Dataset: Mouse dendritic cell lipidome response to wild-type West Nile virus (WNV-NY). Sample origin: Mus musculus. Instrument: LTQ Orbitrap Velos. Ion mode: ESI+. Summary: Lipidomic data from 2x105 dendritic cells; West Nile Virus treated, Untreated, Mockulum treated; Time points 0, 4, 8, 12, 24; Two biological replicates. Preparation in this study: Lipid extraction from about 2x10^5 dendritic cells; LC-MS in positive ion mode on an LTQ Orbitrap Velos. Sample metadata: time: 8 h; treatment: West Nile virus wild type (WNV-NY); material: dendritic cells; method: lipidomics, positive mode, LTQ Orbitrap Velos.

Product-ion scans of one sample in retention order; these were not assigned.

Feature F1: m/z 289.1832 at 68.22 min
98.9853 451
106.0874 331
107.0874 90
110.9275 82
116.9100 283
121.0296 224
125.0010 270
132.9046 120
160.9786 192
162.9752 240
172.9732 787
174.9164 999
174.9776 78
177.0701 141
215.1574 87
224.9688 202
229.0366 139
270.2815 126

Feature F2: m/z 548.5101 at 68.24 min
256.1468 11
270.2904 15
282.3191 40
295.1111 10
296.2173 12
419.3839 37
423.4672 10
436.3333 11
473.2755 12
474.2332 54
475.4041 999
476.2864 13
476.8924 15
482.6931 13
488.4927 22
492.4758 21
498.5614 17
503.4335 11
518.9412 13
530.5558 215
531.4514 231
532.4386 11

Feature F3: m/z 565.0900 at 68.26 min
151.1160 33
225.2672 35
237.1616 51
239.2603 206
241.1765 25
267.2739 84
271.2213 45
281.3122 868
282.2208 142
293.3233 26
294.2378 68
309.3691 999
310.3698 185
313.3756 43
314.3246 27
327.3897 364
335.2663 68
371.1596 409
425.0641 25
453.3660 28
477.3919 27
505.5594 36
508.4673 42
509.3433 243
510.8211 29
546.5336 164
547.5640 519
548.4283 173

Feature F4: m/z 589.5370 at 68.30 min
191.1813 59
219.1747 38
239.2476 37
249.1609 54
255.2415 52
305.2895 39
308.3241 66
309.3279 69
323.2545 45
325.3203 261
333.2782 61
353.2693 51
431.4374 69
445.4322 54
449.3033 36
473.5754 36
477.4645 55
505.4577 41
515.7576 36
529.7541 85
531.6104 236
544.2955 69
545.1086 56
554.3798 45
557.5530 38
571.5475 999
572.6147 484
573.4122 71

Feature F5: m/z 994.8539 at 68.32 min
333.3359 218
490.7652 193
518.6050 428
538.6244 312
573.4889 365
613.5723 277
691.8098 164
721.5280 255
739.4772 213
742.2599 440
743.3448 512
744.6001 397
791.9344 228
795.0154 246
802.6960 386
825.5654 477
875.7238 505
905.7762 168
907.0454 179
911.4556 241
919.7115 303
933.7878 257
935.0076 999
959.1906 419
977.1665 563
978.1227 825
979.5687 751
985.2051 166

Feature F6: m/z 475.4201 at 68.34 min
113.1400 187
141.1798 245
149.0625 84
155.9389 48
163.1707 67
167.1463 132
205.0897 122
207.1311 61
243.2348 70
285.2026 81
289.2232 406
303.2460 390
307.1950 336
317.2012 263
321.1290 265
334.3031 65
335.2581 222
337.2908 78
345.3676 50
382.2584 61
399.3880 60
401.3092 70
419.3276 999
425.3610 112
439.3265 113
447.9047 74
457.4828 650
458.3474 282

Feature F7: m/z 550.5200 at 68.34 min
95.0868 869
109.1021 726
169.1137 604
203.8173 599
223.0661 568
229.9956 579
284.2959 999
442.3387 625
534.4468 611

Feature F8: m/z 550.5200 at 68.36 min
191.1812 37
237.1954 42
255.2190 37
270.2198 132
275.3208 34
279.2059 39
296.3269 34
297.1633 56
308.3795 54
313.3192 89
314.3597 291
350.2813 91
408.4468 38
421.4663 51
476.4562 163
477.4788 999
478.5067 113
479.4971 34
490.7198 69
492.4458 35
495.4320 88
496.5436 79
500.6823 66
505.9276 61
508.4955 46
520.4441 52
532.5143 678
533.4630 564

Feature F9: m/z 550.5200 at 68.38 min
135.1519 32
163.1979 52
248.2472 30
252.2088 83
255.1613 36
270.2969 110
283.2063 44
294.2169 51
295.3503 58
336.3055 43
350.4049 82
394.3702 29
420.3429 66
421.4847 79
436.4871 29
438.2816 30
452.5008 33
475.7264 58
477.4469 999
478.5116 208
480.5268 47
488.4262 30
490.5832 91
514.5857 54
515.6199 88
532.4844 629
533.5308 697
542.0042 30

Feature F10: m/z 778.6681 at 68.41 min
479.4436 14
493.5006 13
507.4398 20
521.6163 28
522.6203 11
637.6537 15
715.6392 12
731.8187 42
742.1407 25
743.6241 999
744.5122 27
760.1205 14
760.7755 105
761.5957 155
762.5117 25

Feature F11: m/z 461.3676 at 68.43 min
83.0715 95
85.1216 372
99.0665 340
141.1395 624
148.9934 106
155.0888 628
167.0415 41
193.0321 17
219.2650 21
235.1673 19
265.1931 10
289.1100 999
290.2929 10
303.0942 934
307.1436 480
320.3819 19
321.1759 419
401.2813 11
402.2648 15
411.4501 28
419.0739 17
425.3405 24
443.4050 182
444.4066 34
445.6787 12

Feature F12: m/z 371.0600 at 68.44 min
116.9692 135
118.9850 19
159.0166 31
161.0325 17
192.8996 19
195.0382 999
237.0851 11
252.9578 16
268.9528 83
295.0052 16
311.0000 105
329.0107 141
353.0477 44
355.0738 10
371.0587 72

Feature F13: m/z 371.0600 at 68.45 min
129.0386 34
147.1408 28
194.9988 205
203.1366 14
237.0936 22
241.1055 41
252.9990 17
259.1817 92
268.9070 39
287.0468 13
294.9683 88
310.9828 88
313.0838 11
328.3480 28
329.0053 999
329.9179 20
353.0362 180
354.0616 11
355.1095 188

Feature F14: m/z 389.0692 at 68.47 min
95.0370 620
109.1015 768
112.0970 786
149.0275 706
198.0160 747
247.2697 999
265.2557 604

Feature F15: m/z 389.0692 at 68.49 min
123.1594 61
155.1044 58
159.1710 43
167.0113 68
187.1853 32
206.1647 39
230.1807 35
253.2811 104
256.0070 60
269.1136 32
277.2563 209
279.1827 60
288.1901 39
318.1109 61
319.1969 45
329.1721 67
330.0284 56
332.2512 50
337.7722 86
343.2448 198
344.3837 62
347.2052 141
353.3913 43
355.3568 36
359.2549 37
371.2890 999
372.2762 542
381.3794 117

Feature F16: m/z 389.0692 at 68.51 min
136.9914 47
159.1640 59
175.0916 25
203.0287 25
218.1407 27
251.1732 82
255.0568 38
261.2296 85
262.2749 32
263.1950 39
277.2464 65
279.1556 134
287.2258 70
301.3455 38
305.2396 94
308.3775 66
326.3160 45
328.2660 54
330.0374 30
331.1814 28
332.3449 35
333.1981 83
347.2892 39
352.3005 110
361.0120 111
371.2851 999
372.3091 372
373.2813 53

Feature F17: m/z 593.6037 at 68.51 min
309.3297 269
310.3137 999
327.3404 534
593.6108 28

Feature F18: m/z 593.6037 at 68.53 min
309.3290 999
310.3029 199
327.3200 341
535.5773 12
575.6302 124

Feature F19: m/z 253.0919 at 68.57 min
98.9853 287
108.9277 999
109.1023 176
116.9692 623
126.9374 87
132.9643 767
137.0983 93
138.0360 70
150.9574 268
150.9760 107
161.8694 62
168.9858 866
179.2055 71
189.1646 57
193.0046 148
195.0382 215
211.0333 185
217.1933 67
235.1106 201
235.1319 129
235.1531 89
235.1664 123
235.1865 109
237.0770 68

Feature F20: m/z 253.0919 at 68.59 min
109.0163 41
117.0325 50
128.9952 34
137.1184 41
141.0927 44
151.0866 87
153.1952 76
155.1770 63
157.1536 32
161.1094 97
165.1511 27
169.0400 96
175.0211 153
177.0076 98
181.1852 35
192.9825 492
194.1832 122
195.0370 691
196.9106 154
207.1632 88
209.1838 40
210.1675 55
211.0097 722
217.2247 143
221.2331 165
225.1896 155
235.1671 999
235.9991 62

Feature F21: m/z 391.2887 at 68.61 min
71.0778 114
109.0885 16
113.1300 332
148.9744 712
167.0048 200
184.1078 12
195.1575 55
229.1885 17
233.0945 75
251.1247 91
257.2954 13
261.0829 176
275.2614 13
279.1757 999
283.2806 11
289.2090 23
307.1932 22
317.3348 30
328.2761 15
331.2059 19
345.4004 32
346.3052 11
347.3442 29
355.3054 17
359.2331 25
363.3472 11
373.4360 176
374.3686 45

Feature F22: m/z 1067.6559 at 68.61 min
90.0086 15
117.1450 13
174.0643 11
214.8906 14
281.7111 15
382.4233 15
697.9258 16
751.5125 13
787.3430 56
843.4030 478
899.4662 675
933.2198 15
955.5294 999
970.7371 18
1011.5893 223
1050.4532 17
1059.6323 19

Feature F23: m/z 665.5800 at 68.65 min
140.9685 50
156.9637 189
158.9790 215
174.9745 257
197.0357 34
307.0198 35
309.2800 121
310.2857 55
311.2977 90
312.3013 51
378.2574 84
394.2529 64
395.2686 327
396.2707 588
456.3824 36
470.9476 69
485.7054 31
496.2734 163
497.2764 234
549.4430 31
552.3389 110
553.3407 257
609.4035 73
630.5455 174
648.5547 999

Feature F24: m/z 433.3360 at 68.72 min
90.9364 35
98.9853 383
149.0249 999
208.9544 58
210.9534 48
378.8089 35

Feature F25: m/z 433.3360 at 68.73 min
85.0877 364
127.0899 637
141.1234 599
148.9668 241
167.0691 28
208.9256 25
210.9925 31
239.0782 14
273.2856 14
275.1658 999
279.2725 40
283.1399 15
287.8322 51
289.0939 839
290.0228 23
293.1685 279
307.2015 230
319.0553 14
320.9260 180
321.9650 15
322.9480 158
333.7094 16
375.3005 16
377.1843 35
390.4813 13
415.3815 148
416.2728 93
424.5030 24

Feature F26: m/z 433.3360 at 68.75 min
85.1193 458
127.1197 614
141.1118 793
149.0638 293
163.0716 19
167.1417 34
210.9203 42
273.7757 28
275.1073 999
279.3440 43
288.3454 90
289.1708 890
293.1904 335
307.2280 283
317.1074 21
319.0937 41
321.0112 268
322.1966 25
323.0396 222
373.1498 32
375.3128 19
377.1624 25
387.8844 16
391.3810 17
409.6849 16
414.4702 24
415.4027 148
416.3932 102

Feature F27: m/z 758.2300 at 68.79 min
147.0670 12
149.0465 543
167.0573 279
184.0753 48
221.0866 301
223.0660 36
225.0452 318
227.0251 10
239.0974 282
281.0542 409
285.0129 131
295.1062 32
299.0650 999
324.9907 11
326.9683 29
341.0215 252
344.9799 159
355.0735 442
359.0320 727
373.0833 11
400.9883 30
415.0412 485
418.9996 30
429.0929 172
460.9557 21
475.0087 62
503.1127 52

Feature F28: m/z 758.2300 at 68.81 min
221.1595 43
264.9853 31
267.0133 28
281.0381 999
281.8262 24
295.1509 20
299.0423 54
341.0237 196
341.8139 11
355.0830 158
415.0662 106
429.0991 564
429.7670 26
445.2521 18
503.1209 995
504.0919 10
519.1409 22
739.7222 18
741.0137 52

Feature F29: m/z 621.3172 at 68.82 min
147.1185 25
159.0821 32
189.1655 15
193.0438 21
213.1661 28
215.1453 107
223.0541 108
231.0811 14
241.0647 10
241.1974 20
243.1772 36
245.0000 14
271.2085 215
279.1172 173
281.1331 9
295.1121 17
297.1279 16
312.9261 15
321.0304 11
335.1804 172
377.0959 30
397.0656 17
427.0680 65
433.1586 221
453.1276 117
509.1905 296
565.2538 49
621.3165 999

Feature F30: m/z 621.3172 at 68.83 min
159.0849 14
215.1635 50
223.2010 18
241.1971 88
243.2617 13
271.2085 145
279.2211 63
309.3727 20
335.1850 197
377.1877 17
427.1327 60
433.1927 128
434.2635 20
453.2643 48
509.2334 437
557.4402 10
563.6258 15
565.2985 999
565.9036 50
602.6614 40
603.6268 54
604.5972 16
